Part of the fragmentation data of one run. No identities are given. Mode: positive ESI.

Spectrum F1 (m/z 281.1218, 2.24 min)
281.121 / 100; 250.097 / 12; 249.094 / 77; 234.117 / 5; 193.151 / 11; 185.068 / 5; 180.071 / 5; 163.126 / 5; 155.058 / 7; 147.053 / 6; 143.060 / 6; 142.048 / 6; 84.927 / 5; 81.012 / 6

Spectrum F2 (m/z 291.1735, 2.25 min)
291.173 / 100; 251.110 / 7; 233.138 / 5; 229.115 / 5; 213.044 / 6; 212.089 / 5; 210.894 / 4; 199.091 / 6; 187.101 / 21; 184.052 / 7; 181.067 / 5; 173.109 / 4; 173.074 / 5; 171.094 / 6; 169.073 / 7; 167.064 / 5; 159.866 / 4; 157.075 / 14; 155.065 / 6; 146.076 / 6; 145.073 / 6; 132.061 / 4; 130.973 / 6; 121.073 / 5; 121.038 / 5; 119.057 / 4; 117.043 / 7; 115.023 / 8; 112.962 / 5; 109.039 / 7; 106.041 / 7; 105.039 / 96; 103.024 / 17; 91.021 / 5; 84.924 / 5; 77.003 / 5

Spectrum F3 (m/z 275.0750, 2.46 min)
275.077 / 19; 215.166 / 13; 214.161 / 100; 202.939 / 6; 195.019 / 5; 187.022 / 6; 183.097 / 5; 181.100 / 9; 174.883 / 7; 168.151 / 54; 147.058 / 7; 146.967 / 5; 105.038 / 6; 84.926 / 8

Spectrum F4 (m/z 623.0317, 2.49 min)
623.032 / 100; 558.014 / 23; 541.006 / 8; 540.004 / 74; 477.986 / 31; 475.990 / 15; 457.979 / 4; 455.982 / 14; 415.966 / 9; 413.970 / 10; 393.963 / 16; 351.952 / 5; 331.943 / 9; 289.929 / 5

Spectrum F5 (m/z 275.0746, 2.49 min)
215.165 / 7; 214.161 / 100; 212.138 / 7; 211.127 / 5; 207.099 / 6; 198.084 / 6; 197.110 / 18; 197.077 / 6; 182.085 / 7; 171.093 / 6; 169.077 / 7; 168.151 / 61; 161.075 / 6; 158.082 / 5; 157.082 / 9; 145.074 / 7; 143.058 / 9; 141.041 / 6; 135.057 / 5; 133.075 / 6; 131.055 / 7; 129.039 / 10; 122.077 / 7; 121.072 / 6; 120.060 / 7; 119.056 / 6; 117.039 / 7; 115.024 / 6; 109.072 / 6; 109.032 / 9; 107.055 / 6; 105.039 / 7; 98.065 / 6; 93.036 / 6; 84.925 / 12; 83.051 / 9

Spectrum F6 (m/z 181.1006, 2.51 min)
181.101 / 74; 176.955 / 8; 164.093 / 9; 163.088 / 74; 148.064 / 15; 146.078 / 10; 145.075 / 42; 139.050 / 26; 135.090 / 79; 135.053 / 23; 133.074 / 13; 130.051 / 27; 121.072 / 93; 121.036 / 32; 120.063 / 10; 119.057 / 46; 116.031 / 7; 115.024 / 13; 113.934 / 12; 111.049 / 7; 111.012 / 7; 108.058 / 17; 107.055 / 96; 107.018 / 8; 105.040 / 78; 105.014 / 7; 97.936 / 26; 95.053 / 32; 95.017 / 17; 93.037 / 100; 92.029 / 8; 91.020 / 53; 81.035 / 20; 79.019 / 49; 77.004 / 7; 67.017 / 10

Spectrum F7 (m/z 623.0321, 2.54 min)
623.032 / 100; 558.015 / 30; 541.005 / 10; 540.004 / 85; 477.985 / 31; 475.989 / 19; 457.977 / 6; 455.983 / 16; 415.966 / 12; 413.970 / 12; 393.963 / 19; 351.950 / 6; 331.943 / 9; 291.925 / 4; 289.930 / 6

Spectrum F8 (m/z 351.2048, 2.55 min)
351.206 / 100; 349.224 / 9; 349.160 / 13; 318.198 / 5; 313.933 / 8; 292.926 / 7; 247.067 / 6; 228.163 / 5; 227.046 / 6; 223.041 / 6; 211.126 / 6; 211.053 / 7; 208.127 / 5; 206.041 / 6; 190.978 / 5; 172.098 / 6; 165.071 / 6; 163.053 / 9; 161.069 / 9; 160.057 / 6; 133.072 / 6; 133.036 / 5; 131.057 / 18; 109.034 / 6; 105.040 / 11; 97.031 / 6; 91.024 / 8; 81.035 / 10; 79.023 / 8

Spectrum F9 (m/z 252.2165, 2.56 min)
252.216 / 100; 234.204 / 47; 229.022 / 3; 216.080 / 3; 213.108 / 3; 177.030 / 3; 161.008 / 2; 156.064 / 3; 147.093 / 12; 136.081 / 3; 135.015 / 4; 133.073 / 8; 133.049 / 3; 131.058 / 3; 119.057 / 10; 117.041 / 5; 110.066 / 2; 109.070 / 6; 107.054 / 15; 105.039 / 21; 105.015 / 6; 95.052 / 12; 95.015 / 4; 93.037 / 11; 92.030 / 6; 91.020 / 32; 84.048 / 11; 81.035 / 19; 79.019 / 31; 77.002 / 4; 67.016 / 3; 58.025 / 3

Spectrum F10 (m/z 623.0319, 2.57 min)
623.031 / 100; 558.016 / 24; 541.008 / 8; 540.004 / 72; 477.985 / 26; 475.989 / 15; 457.980 / 4; 455.983 / 11; 415.966 / 11; 413.970 / 9; 393.963 / 15; 351.950 / 7; 331.943 / 9; 289.930 / 5

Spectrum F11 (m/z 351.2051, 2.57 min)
351.204 / 100; 349.185 / 14; 269.093 / 7; 250.958 / 6; 215.042 / 6; 193.062 / 14; 181.066 / 6; 135.053 / 11; 133.036 / 7; 125.964 / 6; 121.037 / 6; 109.069 / 6; 105.040 / 13

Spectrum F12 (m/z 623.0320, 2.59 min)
623.031 / 100; 558.015 / 25; 541.008 / 8; 540.004 / 77; 477.985 / 28; 475.990 / 15; 457.979 / 5; 455.981 / 14; 415.965 / 9; 413.968 / 10; 395.961 / 4; 393.963 / 15; 351.951 / 5; 331.942 / 8; 289.929 / 5

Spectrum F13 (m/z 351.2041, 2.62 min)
351.204 / 100; 349.185 / 8; 319.181 / 10; 271.915 / 4; 247.112 / 4; 247.071 / 4; 209.931 / 3; 199.091 / 5; 199.067 / 5; 188.088 / 3; 175.093 / 4; 173.074 / 6; 171.062 / 4; 169.078 / 5; 158.034 / 4; 157.078 / 4; 149.072 / 8; 145.080 / 4; 135.052 / 4; 134.034 / 4; 121.073 / 4; 120.941 / 4; 115.045 / 5; 107.054 / 5; 105.038 / 6

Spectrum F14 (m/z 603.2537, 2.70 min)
603.256 / 11; 601.321 / 11; 569.280 / 8; 568.279 / 32; 567.275 / 100; 549.267 / 8; 313.164 / 5; 277.075 / 38

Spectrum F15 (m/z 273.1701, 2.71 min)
271.202 / 100; 254.232 / 4; 242.083 / 7; 241.080 / 5; 227.066 / 5; 211.129 / 4; 206.910 / 5; 202.116 / 4; 201.119 / 23; 188.048 / 6; 185.024 / 5; 183.093 / 4; 171.093 / 5; 169.079 / 4; 167.128 / 9; 167.060 / 5; 157.081 / 4; 147.052 / 4; 144.906 / 4; 143.058 / 8; 141.042 / 5; 131.058 / 7; 129.042 / 10; 121.071 / 5; 106.044 / 9; 105.038 / 65; 103.023 / 4; 91.021 / 7; 84.926 / 6

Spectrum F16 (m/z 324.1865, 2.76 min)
264.142 / 6; 261.190 / 12; 260.185 / 100; 204.153 / 5; 176.130 / 5; 175.126 / 23; 164.084 / 5; 135.055 / 5; 133.075 / 17; 131.057 / 7; 121.072 / 4; 119.057 / 22; 112.046 / 7; 105.040 / 10; 105.007 / 14; 93.038 / 5; 91.021 / 15; 79.019 / 6

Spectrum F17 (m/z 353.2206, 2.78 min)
353.220 / 100; 351.205 / 5; 351.168 / 5; 335.211 / 3; 327.175 / 3; 319.174 / 7; 315.152 / 3; 309.941 / 4; 290.169 / 3; 288.919 / 3; 287.100 / 5; 273.995 / 3; 269.089 / 3; 255.105 / 7; 253.127 / 4; 247.916 / 4; 235.099 / 4; 223.075 / 3; 194.134 / 3; 187.091 / 4; 185.106 / 3; 183.095 / 4; 173.076 / 4; 165.068 / 3; 163.042 / 3; 157.076 / 4; 145.076 / 4; 137.031 / 4; 135.053 / 7; 133.075 / 3; 130.041 / 6; 119.059 / 4; 117.043 / 5; 110.967 / 3; 110.946 / 5; 105.037 / 8

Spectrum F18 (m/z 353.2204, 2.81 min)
353.220 / 100; 351.204 / 8; 351.170 / 4; 335.206 / 3; 320.178 / 5; 298.120 / 2; 287.107 / 3; 270.954 / 2; 265.062 / 3; 255.103 / 4; 253.055 / 3; 247.916 / 3; 241.093 / 3; 237.102 / 3; 235.112 / 5; 233.007 / 2; 193.029 / 3; 190.074 / 3; 187.007 / 3; 174.075 / 4; 166.050 / 3; 135.053 / 4; 133.076 / 3; 117.043 / 3; 110.077 / 4; 105.037 / 4; 100.941 / 3; 95.052 / 4

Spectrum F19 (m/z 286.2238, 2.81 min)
286.224 / 76; 272.204 / 5; 271.201 / 43; 241.181 / 12; 240.180 / 100; 228.179 / 8; 212.181 / 12; 200.181 / 28; 199.174 / 9; 185.157 / 8; 143.068 / 11; 112.046 / 29; 100.044 / 5; 87.034 / 5; 84.010 / 5; 82.031 / 8

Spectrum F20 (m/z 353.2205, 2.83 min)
353.219 / 100; 351.205 / 5; 351.176 / 3; 333.166 / 5; 298.143 / 2; 270.092 / 3; 267.143 / 2; 255.106 / 11; 253.158 / 2; 251.077 / 3; 247.913 / 2; 247.075 / 3; 245.928 / 2; 243.129 / 2; 243.039 / 3; 241.089 / 2; 237.091 / 6; 229.059 / 2; 223.075 / 3; 213.061 / 3; 203.126 / 3; 195.076 / 4; 191.034 / 2; 172.091 / 2; 159.091 / 3; 159.055 / 2; 150.982 / 2; 149.072 / 2; 145.076 / 3; 135.088 / 2; 135.056 / 3; 131.056 / 3; 119.055 / 3; 111.013 / 2; 91.020 / 4; 84.928 / 2

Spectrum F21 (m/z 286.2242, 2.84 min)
286.224 / 55; 271.200 / 36; 241.184 / 12; 240.179 / 100; 228.180 / 5; 212.181 / 12; 200.180 / 24; 199.174 / 11; 143.069 / 6; 128.044 / 6; 112.045 / 25; 100.045 / 6; 88.042 / 5; 87.035 / 5; 86.026 / 6; 82.032 / 4

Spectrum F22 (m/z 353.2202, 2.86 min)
353.220 / 100; 351.206 / 17; 351.172 / 7; 337.188 / 4; 331.953 / 4; 298.123 / 8; 267.141 / 12; 255.105 / 8; 247.911 / 8; 245.924 / 4; 245.051 / 4; 244.906 / 6; 243.922 / 6; 241.090 / 11; 239.056 / 4; 237.092 / 10; 235.098 / 5; 229.904 / 8; 227.042 / 4; 223.081 / 5; 211.035 / 5; 197.049 / 4; 193.106 / 5; 189.104 / 4; 173.026 / 4; 165.046 / 4; 161.036 / 4; 151.047 / 5; 131.058 / 5; 121.038 / 5; 118.954 / 4; 109.076 / 4; 109.038 / 5; 105.039 / 9; 100.941 / 5; 58.925 / 4

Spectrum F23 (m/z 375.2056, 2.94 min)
375.205 / 100; 373.188 / 21; 373.140 / 4; 355.144 / 4; 341.168 / 6; 331.147 / 5; 315.182 / 5; 285.937 / 4; 251.074 / 4; 247.921 / 4; 220.159 / 4; 216.104 / 5; 186.077 / 5; 185.077 / 5; 183.007 / 5; 181.080 / 4; 177.063 / 4; 176.983 / 4; 171.093 / 6; 159.093 / 7; 151.056 / 4; 148.989 / 6; 138.959 / 4; 133.073 / 5; 131.057 / 8; 130.974 / 7; 121.071 / 5; 107.053 / 8; 105.038 / 11

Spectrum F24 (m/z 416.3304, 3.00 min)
416.329 / 15; 231.198 / 9; 230.194 / 52; 131.098 / 7; 130.095 / 100

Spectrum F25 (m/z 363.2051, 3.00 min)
363.203 / 100; 361.194 / 5; 333.193 / 4; 325.077 / 5; 323.134 / 4; 315.100 / 6; 302.168 / 4; 298.094 / 4; 258.955 / 5; 237.064 / 4; 235.046 / 7; 227.039 / 4; 225.026 / 7; 219.039 / 4; 218.032 / 5; 217.064 / 6; 210.904 / 4; 209.029 / 5; 203.038 / 5; 199.007 / 9; 187.008 / 8; 183.011 / 5; 174.076 / 5; 163.050 / 4; 158.970 / 4; 158.049 / 5; 157.081 / 4; 153.065 / 5; 135.018 / 4; 133.074 / 5; 122.071 / 4; 105.039 / 8; 98.942 / 5; 95.055 / 4

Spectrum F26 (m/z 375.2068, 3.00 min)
375.205 / 100; 373.229 / 6; 373.190 / 16; 357.191 / 6; 327.178 / 4; 309.170 / 4; 298.979 / 3; 295.082 / 4; 260.976 / 5; 257.118 / 4; 247.115 / 4; 245.053 / 3; 244.104 / 5; 235.078 / 3; 217.033 / 4; 214.907 / 3; 209.085 / 4; 199.049 / 4; 192.077 / 4; 179.083 / 4; 175.126 / 3; 169.076 / 4; 161.068 / 3; 151.051 / 4; 149.067 / 3; 148.989 / 3; 130.976 / 5; 125.030 / 4; 119.058 / 5; 118.970 / 5; 116.039 / 3; 109.071 / 4; 109.034 / 4; 107.016 / 3; 105.038 / 3

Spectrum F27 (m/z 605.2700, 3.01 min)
605.275 / 11; 571.290 / 4; 570.296 / 23; 569.292 / 100; 551.286 / 5; 277.074 / 26

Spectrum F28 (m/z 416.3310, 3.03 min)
416.331 / 14; 231.197 / 6; 230.194 / 50; 131.098 / 7; 130.095 / 100

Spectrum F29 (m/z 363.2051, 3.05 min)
363.206 / 100; 361.189 / 4; 331.161 / 6; 305.161 / 3; 305.121 / 4; 271.069 / 3; 270.075 / 3; 265.137 / 3; 255.042 / 4; 247.116 / 6; 243.015 / 3; 227.041 / 8; 221.107 / 4; 219.052 / 4; 219.029 / 4; 204.048 / 3; 193.063 / 4; 187.063 / 4; 180.993 / 4; 168.991 / 5; 159.091 / 4; 149.069 / 3; 147.093 / 4; 147.057 / 4; 143.058 / 6; 141.042 / 3; 131.057 / 6; 129.039 / 5; 119.056 / 10; 106.044 / 4; 105.038 / 11

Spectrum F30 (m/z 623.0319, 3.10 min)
623.031 / 100; 558.015 / 28; 541.006 / 10; 540.004 / 82; 478.984 / 4; 477.985 / 31; 475.990 / 18; 457.980 / 5; 455.983 / 16; 415.966 / 12; 413.971 / 11; 393.963 / 17; 373.954 / 4; 353.946 / 4; 351.951 / 6; 331.944 / 8; 290.915 / 4; 289.930 / 5

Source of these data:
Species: Rivulariaceae (cyanobacteria)
Acquired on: maXis
Sample: method: C18 reversed phase LC-MS/MS, maXis Q-TOF, ESI; extract: crude extract
Study: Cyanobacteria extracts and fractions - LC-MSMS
